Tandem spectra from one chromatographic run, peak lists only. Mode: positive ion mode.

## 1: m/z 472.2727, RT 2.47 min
102.0586/30.9
120.0820/30.6
129.1017/52.8
136.0777/61.5
143.1196/37.1
147.0768/35.5
152.0680/34.8
159.0901/31.3
166.0809/41.2
183.1489/32.5
185.0945/33.9
186.0781/30.9
187.1083/52.8
201.0910/33.4
201.1215/67.7
228.1299/36.2
240.1332/34.3
265.1252/31.3
267.1401/35.3
323.1367/32.7
328.2004/46.8
328.7061/34.6
355.6906/49.3
357.1645/30.4
364.1993/52.1
364.7049/44.2
409.2523/34.6
472.2683/100.0

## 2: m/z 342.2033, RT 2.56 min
120.0814/44.9
126.0550/48.8
129.1019/99.3
136.0775/93.7
141.1039/100.0
149.0714/44.9
149.1086/42.8
152.1094/42.5
155.1165/98.2
160.0772/42.1
162.0989/57.2
166.0899/64.2
169.0950/44.9
176.0641/42.5
179.1233/43.8
180.1094/47.7
183.1158/49.5
186.0896/52.0
192.0726/46.3
200.1392/56.2
217.1055/50.2
224.0899/92.6
230.1265/49.5
253.1651/44.9
289.1597/44.2
313.1108/51.6
323.1577/54.1
340.1777/48.8

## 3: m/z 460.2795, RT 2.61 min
110.0683/16.0
114.0908/12.7
118.0858/14.2
136.0762/51.3
143.1159/15.3
157.1356/20.8
159.1144/100.0
161.0937/20.5
171.1476/13.2
181.0618/17.4
182.0769/14.1
183.1116/15.6
185.1294/36.7
185.1664/17.0
187.1101/83.6
187.1468/29.2
201.1232/16.5
202.1292/14.1
215.1392/15.0
227.1121/15.1
229.1201/13.3
233.1532/18.3
288.1700/16.1
300.1905/17.1
330.1462/13.6
441.1977/13.0
458.1860/17.2
458.2018/19.9

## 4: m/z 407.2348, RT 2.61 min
120.0833/100.0
121.0875/16.3
129.1039/16.3
130.0503/52.6
130.1075/26.8
136.0776/52.9
147.0782/54.0
153.1047/18.7
154.0557/15.6
155.1162/18.7
159.0926/19.0
176.1083/16.1
183.1832/16.8
189.0996/18.8
200.1400/33.5
201.1282/31.6
205.0968/23.1
208.0990/15.8
212.1206/29.6
218.0879/16.1
222.1096/16.2
228.1043/15.6
230.1456/24.9
233.1635/32.8
246.1250/16.5
257.1870/20.9
260.1587/19.5
405.1778/19.4

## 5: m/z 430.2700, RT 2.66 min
110.0707/12.2
129.1044/13.5
136.0747/10.2
142.0511/11.0
143.1190/100.0
144.1213/14.0
156.0693/11.7
171.1143/72.2
172.1187/14.3
185.0917/15.4
185.1307/14.0
185.1639/29.2
186.1204/17.4
188.0750/12.4
190.0904/9.9
203.1436/13.0
213.1608/18.2
215.1405/14.4
228.1364/42.2
230.1235/11.8
247.1017/11.1
260.1597/10.9
267.1121/11.8
296.1073/10.1
339.1650/14.6
369.2140/14.2
428.1738/13.9
428.2036/11.2

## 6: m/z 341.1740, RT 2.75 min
120.0852/11.3
123.0538/11.4
129.1039/12.3
136.0717/16.1
158.1069/10.5
163.0874/15.5
164.0745/10.4
166.0900/10.6
180.1067/13.2
182.0776/13.0
187.0903/13.9
196.0979/15.7
196.1351/15.2
205.0970/26.3
223.1096/11.3
224.0924/15.4
225.1313/10.4
241.1183/32.0
255.0678/10.4
262.1069/10.3
265.0551/17.9
283.0648/17.7
295.1650/14.9
297.1836/10.9
298.0807/10.0
323.1630/29.1
339.1972/26.6
341.1739/100.0

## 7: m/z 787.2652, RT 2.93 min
215.1464/9.0
224.0990/5.3
231.1084/7.8
245.1222/9.2
269.1209/5.4
270.0953/5.4
271.1334/8.2
279.1425/5.4
355.1336/6.1
395.2309/6.3
424.2629/6.8
429.2133/5.5
433.2710/5.6
445.2244/5.7
446.1908/7.2
577.2682/31.5
578.2682/16.6
607.2529/5.6
615.3098/6.3
639.2222/13.7
640.2383/6.2
657.2365/100.0
658.2349/15.5
659.2280/8.9
659.2612/10.5
672.3229/5.8
785.4301/13.3
787.2603/48.9

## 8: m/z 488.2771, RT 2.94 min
101.0724/45.5
120.0837/45.0
129.1026/49.0
130.0489/60.7
141.0665/81.9
143.1178/99.5
169.0620/48.3
169.0963/42.8
169.1310/47.9
171.1136/82.9
173.1307/51.9
181.0542/44.0
183.1133/79.3
187.0757/45.5
189.1276/51.2
201.1261/64.7
203.1013/46.4
212.1039/50.2
213.0904/48.3
215.1399/100.0
241.0820/53.1
242.1216/41.7
243.1372/73.3
254.1533/76.9
258.1119/71.7
353.1906/58.1
468.2585/45.0
488.2708/58.6

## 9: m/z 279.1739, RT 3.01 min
93.0699/2.0
103.0563/19.0
104.0583/2.0
120.0827/100.0
121.0854/12.5

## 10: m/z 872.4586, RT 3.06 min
116.0721/36.3
128.0706/10.8
155.0821/11.0
156.0691/15.7
171.0681/11.3
174.0768/9.0
229.1324/9.9
243.1333/9.6
271.1330/38.1
283.1784/23.7
289.1426/100.0
290.1480/15.3
368.1942/10.1
377.1872/10.9
394.2155/16.2
448.2586/9.2
465.2832/9.2
483.3022/13.6
493.2818/13.6
496.2549/11.1
511.2950/18.6
550.2997/9.5
568.3121/13.9
615.3157/62.9
616.3134/9.6
672.3382/76.6
673.3463/21.5
872.4581/90.4

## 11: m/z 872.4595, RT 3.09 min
116.0717/27.3
156.0695/17.8
172.1064/12.0
186.0879/10.8
229.1314/17.8
271.1343/36.9
283.1792/32.5
289.1431/62.3
311.1722/16.7
328.1921/10.7
362.1785/12.6
368.2003/10.7
377.1845/18.5
435.2041/18.5
439.2226/12.0
448.2581/13.2
479.2322/11.0
483.2990/18.2
496.2601/16.8
511.2925/48.7
512.2980/18.2
615.3162/44.4
616.3240/16.4
672.3445/84.7
673.3497/18.2
696.3827/17.8
855.4456/10.9
872.4619/100.0

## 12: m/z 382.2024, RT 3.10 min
110.0724/8.6
120.0823/60.1
129.0674/7.2
129.1028/12.8
130.0626/7.1
132.1004/7.9
134.0608/8.2
136.0769/100.0
137.0821/23.8
147.0471/6.8
160.0765/25.8
163.0449/11.1
165.0598/7.6
173.1279/13.8
178.0882/30.1
192.1043/7.4
201.1236/8.1
203.1018/7.5
204.1020/15.8
223.1107/74.3
224.1136/6.9
233.1673/13.1
261.1625/7.3
267.1132/8.4
268.1188/8.0
295.1629/8.6
320.1414/6.9
323.1636/7.3

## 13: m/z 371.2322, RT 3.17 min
110.0716/16.2
120.0818/15.2
126.0531/11.2
129.0687/47.9
129.1022/15.6
130.0687/10.8
132.1034/12.1
136.0759/15.7
147.1110/12.4
152.1086/13.9
169.1351/19.8
171.1157/10.7
175.0941/10.7
179.0871/11.4
189.0579/13.1
192.0798/12.1
196.1470/89.5
197.1320/100.0
199.0651/11.6
214.1095/44.3
214.1577/40.5
215.1405/20.4
215.1693/11.2
222.1194/11.2
283.1393/14.8
326.1581/12.6
355.2367/18.1
369.1924/10.7

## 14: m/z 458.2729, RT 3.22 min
122.0990/8.4
124.0784/6.0
129.1078/5.1
134.0618/36.6
136.0769/9.5
138.0933/4.7
142.0866/4.8
152.0729/100.0
153.0734/11.6
154.0878/19.1
164.1093/7.4
180.1039/36.7
181.1064/7.6
182.1205/73.7
183.1200/14.9
185.1714/4.4
201.1261/7.6
210.1267/4.5
215.1394/4.6
229.1546/4.5
231.1059/5.1
245.1686/11.5
247.1820/20.5
300.1488/5.6
305.1909/10.4
307.2053/24.6
308.2075/8.5
315.1747/7.9

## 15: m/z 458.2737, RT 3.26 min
110.0720/6.3
120.0822/9.8
122.0995/10.2
124.0789/7.5
129.1055/14.0
134.0614/24.3
136.0787/15.8
152.0730/100.0
153.0759/8.2
154.0883/20.5
163.0461/6.5
173.1273/6.5
180.1041/27.7
181.1043/6.5
182.1198/42.5
185.1658/6.0
194.0969/5.9
201.1270/20.6
215.1421/14.8
242.1486/6.2
245.1661/11.7
247.1832/19.0
300.1455/6.1
305.1926/12.7
307.2075/29.4
315.1721/8.0
343.1883/7.0
456.2009/9.2

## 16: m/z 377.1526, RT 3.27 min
110.0731/2.5
120.0829/5.8
129.1042/2.3
159.0557/2.4
172.0895/15.1
173.0930/2.6
177.0693/2.7
198.0690/8.0
200.0847/6.2
215.1419/4.1
216.0810/8.0
216.1453/2.2
217.0902/2.3
233.1670/3.9
243.0914/100.0
244.0941/11.4
245.0944/2.5
261.1234/2.8
277.1216/3.5
279.1446/2.5
285.1095/2.2
331.1402/2.6
359.1403/5.5
377.1538/34.4

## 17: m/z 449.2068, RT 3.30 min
102.0600/14.6
120.0830/100.0
129.1027/26.8
132.0799/16.8
136.0777/25.2
143.1204/15.6
159.0815/27.8
159.1132/14.6
164.0748/16.7
173.0887/14.9
182.0827/14.0
187.1097/27.0
189.0894/14.9
200.1384/14.2
211.1127/15.9
215.1427/25.4
217.1011/14.3
230.0855/14.3
235.1107/24.3
245.1291/19.3
249.1236/18.1
261.0926/13.8
265.1585/22.5
271.1198/21.8
287.0583/14.0
292.1270/16.2
414.2189/15.1
449.2071/65.1

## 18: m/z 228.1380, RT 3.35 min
107.0881/2.6
127.0564/3.7
128.0534/2.3
130.0649/3.0
141.0564/2.3
145.0669/2.5
153.0601/5.3
154.0675/64.1
155.0664/8.5
179.0654/4.6
180.0708/4.6
181.0786/100.0
182.0809/17.7
183.0841/2.0
199.0897/67.5
200.0931/13.3
209.0766/2.8

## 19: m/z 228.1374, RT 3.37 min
127.0574/3.7
128.0523/3.0
153.0585/3.9
154.0679/43.9
155.0663/7.3
179.0622/4.6
180.0704/3.7
181.0786/100.0
182.0810/15.7
183.0855/2.7
199.0891/54.6
200.0918/6.8
209.0725/2.7

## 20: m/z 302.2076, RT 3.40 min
100.0783/6.8
112.0775/12.7
120.0808/7.9
129.1061/3.4
132.1036/10.0
133.0568/3.5
138.1277/4.2
140.0737/3.6
142.1213/3.9
143.1201/100.0
144.0797/3.4
144.1223/9.1
146.0648/4.1
156.1044/5.1
159.0940/3.4
167.1121/3.0
171.1165/4.8
183.0974/3.1
184.1359/5.9
211.0987/3.2
230.0967/3.2
238.1862/3.3
240.1577/5.1
255.1080/4.2
258.1587/3.8
266.1757/5.4
267.1831/3.7
300.1566/4.1

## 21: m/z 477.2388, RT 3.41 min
103.0559/5.7
120.0826/13.5
129.1014/4.5
132.1063/5.2
133.0684/3.4
136.0776/7.0
144.0799/6.6
147.0887/3.3
173.1311/4.7
191.1213/4.0
201.1268/4.1
202.0886/5.8
203.1044/3.2
206.0918/3.5
215.0932/4.3
215.1444/4.7
217.1196/4.1
219.1141/5.6
223.1561/3.9
230.1245/4.0
233.1608/3.3
248.1455/3.7
260.1385/3.5
261.1491/4.4
291.1456/4.3
343.1552/3.2
475.2126/3.9
477.2391/100.0

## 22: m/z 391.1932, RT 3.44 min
101.0634/2.0
119.0524/1.8
120.0829/5.5
129.1036/5.0
133.0650/2.4
136.0782/8.4
145.0770/2.5
155.0880/1.9
159.0928/3.0
159.1132/1.8
173.0751/7.2
177.0239/1.8
187.0899/3.1
188.0720/4.0
191.0761/2.0
210.0805/1.8
227.1184/2.0
245.1324/6.8
246.1360/2.4
249.1668/1.9
273.1281/55.9
274.1306/9.2
275.1363/2.0
291.1380/18.8
292.1374/2.9
293.1586/1.8
389.1878/2.7
391.1934/100.0

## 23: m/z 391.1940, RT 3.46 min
101.0647/3.3
120.0824/7.6
129.1048/5.6
132.0828/3.6
136.0786/19.3
145.0777/3.7
149.0673/2.8
152.0705/3.2
154.0925/3.1
159.0961/3.5
159.1105/3.4
163.0434/3.8
173.0733/12.7
188.0727/5.6
210.0884/2.9
227.1156/3.2
229.1579/3.6
240.1420/3.1
245.1322/8.6
246.1298/3.2
247.1516/3.1
260.1343/2.9
273.1282/63.9
274.1287/6.9
291.1381/21.9
293.1509/4.4
389.1241/3.8
391.1933/100.0

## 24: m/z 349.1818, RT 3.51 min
101.0649/6.0
112.0870/6.2
120.0827/20.5
122.0642/5.2
129.1071/9.2
130.0667/6.1
132.0168/8.0
137.0598/6.0
149.0728/17.4
157.0881/9.9
188.1570/5.3
207.1138/6.3
209.0798/5.4
216.1223/5.2
223.0922/5.2
234.1288/6.0
247.1122/7.4
248.1033/5.1
249.1280/100.0
250.1332/16.2
261.1326/5.2
270.1966/5.1
288.1125/6.1
290.1542/8.4
291.0917/9.7
314.1452/5.6
347.1969/5.5
349.1838/94.2

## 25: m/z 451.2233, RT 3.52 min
120.0823/17.9
129.1054/23.1
136.0777/31.3
155.0844/10.9
159.0918/13.9
162.1042/12.7
166.0913/13.2
174.0968/12.6
180.1042/11.6
196.1051/10.8
199.1853/12.9
202.0951/12.7
219.1160/10.8
223.1090/11.9
226.0951/15.0
227.1191/10.8
235.0715/12.9
235.1149/12.5
241.0964/11.4
271.1242/10.8
279.1343/15.0
279.1786/12.5
393.2173/42.2
415.1485/11.3
432.1976/11.2
435.2624/11.3
449.2051/48.9
451.2204/100.0

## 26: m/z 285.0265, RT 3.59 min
92.0525/22.7
108.0469/100.0
109.0503/6.6
130.0183/17.6
131.0204/2.2
132.0170/4.2
156.0144/84.2
157.0170/7.7
158.0112/6.3
184.0816/2.4
195.1185/2.2
239.1766/2.8

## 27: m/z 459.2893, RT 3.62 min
120.0818/20.1
129.1062/25.1
133.0876/100.0
134.0925/11.9
136.0792/19.9
157.1373/12.9
171.1148/12.8
177.1152/26.5
178.0889/13.1
180.1029/17.9
187.1449/13.3
189.0919/13.9
199.1862/11.8
201.1254/29.2
215.1402/33.5
221.1407/12.4
229.1230/22.7
229.1612/12.9
243.1305/13.3
243.1353/11.8
247.1120/18.6
248.1160/14.3
283.1018/22.3
311.1027/11.7
345.1531/19.3
392.1894/12.6
440.1705/13.7
457.2144/16.8

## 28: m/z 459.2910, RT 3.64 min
120.0844/28.7
123.0470/15.7
129.1044/26.5
130.0523/20.3
131.0828/16.4
133.0887/100.0
136.0781/45.8
166.0889/25.6
171.0953/15.6
175.0927/16.2
177.1141/45.5
180.1053/19.4
197.1341/21.9
201.1264/24.6
215.1405/68.8
227.1809/16.5
228.1371/15.7
229.1600/18.0
243.1376/17.4
244.1353/19.0
245.0810/18.0
247.1132/23.4
249.0922/17.4
265.1247/22.7
277.1143/17.5
344.1617/15.8
457.2065/20.9
457.2372/16.2

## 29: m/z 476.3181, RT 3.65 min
110.0749/25.5
120.0820/32.7
129.1061/15.3
130.0675/13.5
133.0892/100.0
134.0916/11.3
136.0798/26.5
137.0678/11.7
158.0875/11.3
165.0588/14.0
166.0912/11.3
171.1099/12.7
177.1157/52.1
178.1198/11.7
184.1164/15.1
199.0750/11.4
201.1280/16.2
216.1109/11.3
233.1620/17.4
263.1446/18.2
266.1331/11.5
282.1527/11.7
300.1426/11.5
312.1084/12.5
324.1299/13.3
458.2255/12.7
459.2849/15.3
473.2388/14.7

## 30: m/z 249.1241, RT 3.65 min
93.0591/7.1
103.0565/4.7
110.0709/8.5
119.0894/5.0
120.0883/7.6
122.0801/4.6
127.8428/4.7
137.0679/6.2
145.0167/5.7
147.0948/7.6
148.1023/4.7
148.1220/6.8
150.1313/100.0
151.1320/12.9
154.9881/6.8
161.0682/5.5
161.1031/7.1
163.0813/6.7
163.1156/4.9
169.1198/4.6
177.0713/5.0
181.0362/7.6
184.0856/8.1
187.0808/4.6
189.0453/6.7
205.0559/6.5
229.1159/5.2
233.0721/6.5

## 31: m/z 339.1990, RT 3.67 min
108.0847/3.2
120.0825/2.8
122.0624/3.0
126.0942/9.2
136.0781/16.5
136.1140/2.3
137.0623/5.5
137.0854/2.9
138.0900/2.5
151.0768/6.4
154.0905/3.0
163.0891/9.6
164.0728/8.6
164.1159/2.1
175.1260/3.2
176.0719/3.5
181.1006/16.4
182.0840/6.3
190.0879/2.2
194.1197/8.5
196.1005/100.0
197.0853/30.5
198.0901/4.0

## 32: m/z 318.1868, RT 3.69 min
110.0721/3.8
113.1095/3.1
115.0570/4.5
117.0616/5.9
120.0832/3.1
129.1025/4.1
130.0681/18.8
132.0829/47.5
133.0876/6.8
136.0782/6.7
142.0677/12.8
143.0733/4.7
144.0835/37.7
145.0830/5.2
146.0627/12.5
146.0967/3.2
147.0646/3.3
157.1056/3.1
159.0942/100.0
160.0973/8.4
161.1060/3.7
170.0618/21.0
171.0619/6.0
177.1385/3.2
188.0741/26.5
259.1241/3.5
299.1438/3.0
301.1599/3.9

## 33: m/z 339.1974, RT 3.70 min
108.0847/7.6
110.0732/4.9
120.0832/17.1
126.0929/4.8
129.1015/7.0
132.0806/5.8
135.0922/10.3
136.0776/24.1
137.0635/4.8
144.0818/4.9
146.0627/5.4
148.0885/6.2
150.0942/5.3
163.0577/6.6
163.0888/65.9
164.0731/7.6
164.0911/6.5
170.0561/5.8
175.1232/7.8
180.1063/9.0
181.1008/100.0
182.1027/10.6
195.1151/4.8
196.1000/73.3
196.1353/6.3
197.0841/20.8
229.1595/5.3
263.0911/5.6

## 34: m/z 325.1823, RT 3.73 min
120.0819/2.4
122.0632/2.4
126.0920/3.8
129.1031/2.0
136.0783/48.6
137.0802/5.1
164.0732/100.0
165.0759/10.2
182.0842/14.6
250.1101/2.9

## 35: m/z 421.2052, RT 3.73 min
120.0850/28.5
129.1056/14.6
130.0515/17.5
136.0783/47.9
143.1209/13.6
152.0771/14.4
157.1105/15.1
159.0949/22.8
166.0870/13.7
191.0807/16.8
192.0160/14.5
247.1075/14.0
275.1409/15.3
292.1332/13.5
303.1395/31.3
319.1261/15.6
321.1522/21.9
321.1862/74.5
322.1913/14.9
335.1165/20.4
343.1707/14.8
361.0940/18.1
375.1921/13.7
402.1796/15.2
403.1925/13.7
405.2115/16.0
419.2210/25.3
421.2025/100.0

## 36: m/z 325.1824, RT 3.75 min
107.0880/2.3
120.0833/3.1
122.0625/3.1
124.0772/2.9
136.0786/51.0
137.0820/5.1
150.0900/2.3
164.0735/100.0
165.0766/11.2
182.0855/13.6
182.1581/2.7
183.0836/2.7
208.1343/2.7
222.1162/2.8
223.1486/2.0
224.1369/2.2
250.1093/2.1
252.1106/2.1
270.1210/10.2
307.1366/3.5
323.2011/2.7

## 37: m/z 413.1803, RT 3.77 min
115.0568/11.2
118.0677/7.8
130.0684/6.6
132.0828/8.3
133.0677/18.8
144.0833/22.1
146.0994/10.3
164.0742/9.6
171.0946/4.9
172.0789/15.4
173.1102/7.2
176.0733/7.8
190.0900/93.5
191.0926/11.7
200.0762/5.0
216.0699/5.7
217.1013/17.0
218.0873/4.6
227.0867/5.2
229.1589/7.3
235.1121/12.8
245.0966/40.3
246.0990/6.0
247.1124/10.5
261.1290/7.5
273.0906/4.3
291.1036/100.0
292.1066/17.5

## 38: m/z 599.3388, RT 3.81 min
120.0824/4.7
129.1036/6.4
136.0782/7.1
137.0838/4.3
147.0820/4.4
157.1359/4.5
183.1551/3.9
185.0884/4.9
185.1383/4.0
187.1117/9.0
197.1286/4.8
202.1045/4.0
214.1616/4.2
215.1429/5.7
229.1618/7.9
231.1102/4.0
245.1211/3.9
246.1452/3.7
258.1144/4.6
301.1402/4.0
347.1681/4.4
350.1380/4.3
352.1645/4.6
357.1794/4.0
404.1364/4.2
585.2867/3.8
597.2379/6.5
599.3381/100.0

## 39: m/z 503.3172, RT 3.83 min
110.0713/21.8
116.0729/16.6
120.0840/32.3
122.1043/18.5
129.1044/20.4
133.0879/27.4
135.0462/17.7
136.0774/37.0
151.0413/26.3
153.0600/30.0
159.0957/29.7
166.0912/19.7
174.0947/14.9
182.1205/100.0
185.0942/15.1
197.0460/25.4
197.1258/23.1
201.1283/15.7
215.1458/22.7
233.1684/16.2
247.1845/31.8
263.1464/15.7
279.1400/21.6
307.2065/53.2
316.1170/17.0
345.1559/16.1
500.2907/15.9
501.2097/19.1

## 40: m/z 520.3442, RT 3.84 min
110.0728/33.5
120.0835/62.4
129.1039/100.0
130.0683/39.4
132.0829/27.6
133.0883/72.6
136.0787/76.7
149.0629/30.1
159.0948/27.4
169.1346/30.5
172.0846/28.7
177.1153/37.3
183.1169/32.3
189.0929/27.8
200.1410/90.7
203.0884/31.7
209.1023/27.6
213.1190/28.7
217.1411/50.8
235.1128/30.7
235.1478/28.0
247.1187/45.5
265.1252/35.5
342.1284/30.5
375.1579/27.1
377.2182/27.1
504.1825/31.2
518.2503/32.3

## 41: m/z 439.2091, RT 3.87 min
110.0735/15.2
119.0513/7.8
120.0843/17.9
129.1059/10.7
130.0681/12.9
130.0908/7.8
136.0783/100.0
137.0837/8.1
139.1244/7.9
146.0641/16.4
166.0689/7.8
183.1561/8.8
188.0732/55.3
189.0814/12.5
201.1239/8.1
206.0902/8.2
207.1171/30.5
215.1442/17.6
217.0899/8.4
218.0826/8.3
224.1069/10.2
229.1575/23.6
316.1612/26.6
328.1534/8.4
395.1788/8.7
421.1846/8.9
436.2498/7.8
437.1866/12.9

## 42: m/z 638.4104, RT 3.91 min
101.0635/6.9
120.0824/10.8
131.0751/7.4
133.0891/100.0
134.0951/12.2
136.0779/7.8
145.0885/20.5
166.0889/9.1
171.1053/6.6
175.1004/10.0
177.1150/60.8
178.1198/9.3
179.1223/6.8
185.1271/6.2
187.1442/6.0
189.1174/10.5
215.1336/7.6
221.1424/9.3
233.1423/9.1
249.1263/6.3
277.1652/7.8
292.1399/6.6
306.1457/6.1
321.1975/6.0
618.2287/6.0
621.3876/22.6
622.3871/6.8
636.3074/6.0

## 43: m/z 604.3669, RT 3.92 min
99.0453/6.0
120.0833/8.8
129.0555/4.2
129.1032/4.7
130.0534/6.7
131.0727/4.4
133.0895/25.6
147.0783/27.1
155.0726/14.0
156.0740/4.5
173.0868/6.9
177.1150/11.9
197.1341/4.7
199.1046/7.1
214.1572/4.3
227.1099/8.8
228.1402/4.1
233.1708/39.3
234.1742/7.5
242.1567/5.6
244.1334/100.0
245.1349/12.0
261.1655/17.0
262.1674/5.6
279.1369/7.3
343.2029/7.1
344.2039/4.2
587.3391/6.2

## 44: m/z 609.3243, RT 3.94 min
110.0737/2.7
120.0834/4.3
129.1038/1.7
133.0895/1.5
136.0765/4.1
139.0384/1.8
143.1172/1.7
166.0875/2.6
177.1060/2.7
180.1044/2.0
182.0893/2.6
183.0960/1.8
197.1320/1.8
223.1123/2.3
232.0719/1.9
234.1647/1.5
249.1655/1.5
262.1023/1.6
263.1068/2.0
292.1051/1.9
293.1255/1.5
303.1127/1.5
330.1353/1.9
407.2068/1.5
433.1902/2.0
591.1933/1.6
607.2775/1.9
609.3240/100.0

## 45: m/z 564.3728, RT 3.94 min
110.0713/4.2
120.0821/7.7
129.1026/4.1
130.0928/3.4
131.0738/7.1
133.0888/100.0
134.0931/6.9
143.1178/4.4
158.0961/3.5
159.0973/5.9
177.1151/42.5
178.1180/6.3
180.1053/4.7
193.1029/3.5
201.1251/3.5
205.1036/3.4
221.1423/12.6
229.1517/3.5
231.1018/5.0
239.1533/3.4
261.1540/3.8
265.1679/7.7
301.1646/6.0
309.2017/3.3
405.1680/3.8
547.3440/19.4
548.3492/5.4
564.3644/3.5

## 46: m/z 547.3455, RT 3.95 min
120.0822/5.2
131.0748/7.1
132.1049/4.8
133.0885/100.0
134.0916/11.2
136.0780/9.0
150.0576/5.8
155.0853/5.8
159.0968/8.0
173.1354/6.3
175.0937/6.1
177.1153/39.0
178.1185/6.1
184.0695/4.7
187.1113/5.0
197.1293/5.6
199.1835/5.5
201.1298/4.7
215.1421/5.5
216.0968/6.2
217.1011/6.0
220.1250/5.4
221.1440/7.1
230.1584/5.6
279.1541/6.0
306.1131/4.7
312.1277/5.2
529.2252/4.7

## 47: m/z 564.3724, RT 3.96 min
110.0731/9.7
120.0838/22.1
131.0723/9.3
133.0890/100.0
136.0800/22.4
156.0790/13.5
159.0925/14.9
166.0905/10.1
173.1304/8.5
177.1157/75.0
180.1057/10.0
182.0852/9.6
195.1163/9.2
201.1243/12.9
203.1077/8.5
205.0999/8.5
217.1239/17.8
221.1003/9.3
221.1431/19.7
231.1172/8.6
245.1271/12.5
247.1197/9.2
247.1481/10.4
261.1551/9.1
363.1588/9.1
547.3406/17.2
548.3469/9.6
549.2034/8.4

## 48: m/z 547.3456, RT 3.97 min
120.0829/47.5
129.1070/21.3
132.1035/18.3
133.0887/100.0
136.0781/67.8
157.1344/17.3
159.0938/17.1
166.0891/24.7
171.1496/27.3
173.1320/30.8
177.1130/26.2
180.1031/33.1
185.1341/22.3
187.1101/17.8
188.0784/22.1
191.1196/17.6
201.1257/28.3
205.0967/18.7
215.1429/17.5
221.1484/16.5
235.1207/17.1
245.1269/17.2
249.1305/20.4
254.1566/17.2
273.1308/31.5
277.1212/19.6
302.1048/17.0
545.2515/17.7

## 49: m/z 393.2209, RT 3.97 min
103.0570/8.6
110.0256/15.4
110.0721/10.8
113.1098/8.2
120.0827/100.0
126.0958/9.1
130.0661/15.6
133.0675/14.2
136.0797/11.9
138.0948/21.1
141.1056/41.9
149.0576/8.5
155.1203/80.0
166.0880/56.7
175.0909/10.0
180.1039/8.7
183.1160/31.9
200.1439/67.8
201.1450/17.1
212.0940/9.6
217.1029/8.9
219.1245/8.0
234.1230/8.8
244.1064/9.9
279.1838/8.4
317.1555/10.2
359.1717/10.4
391.1939/17.8

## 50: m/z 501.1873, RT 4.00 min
110.0727/9.7
120.0835/12.9
129.1069/8.3
133.0672/100.0
134.0703/15.2
136.0771/14.0
159.0957/12.1
161.0650/11.0
165.0607/9.4
171.1524/8.9
185.1301/10.8
185.1680/8.8
197.1326/11.5
214.1223/11.8
215.1431/26.0
223.0786/9.1
229.1618/13.1
243.1398/9.7
267.0697/12.4
279.1813/9.3
299.0983/9.5
301.1354/8.3
309.0778/10.9
327.0935/20.8
345.1051/29.3
350.1358/8.4
447.1561/9.3
499.2211/13.1

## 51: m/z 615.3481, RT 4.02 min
136.0790/16.0
155.0762/15.3
157.1001/26.7
167.0850/72.6
168.0874/13.2
173.1316/24.2
180.1073/15.4
182.0937/15.3
183.1193/15.8
185.0951/79.8
201.1269/63.8
203.1436/35.6
229.1247/16.7
229.1575/19.6
280.1705/47.0
286.1484/14.1
290.1827/18.1
292.0970/13.9
298.1835/37.3
326.1723/13.0
369.2180/27.0
370.2180/14.3
387.2311/100.0
388.2364/39.7
395.1994/19.0
413.2125/16.3
508.2863/13.8
613.3179/12.8

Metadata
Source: Homo sapiens
Instrument: maXis
Study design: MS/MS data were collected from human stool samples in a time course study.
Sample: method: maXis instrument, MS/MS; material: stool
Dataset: Human Stool Study from Human Stool
Tags: Human, Time Course, Stool
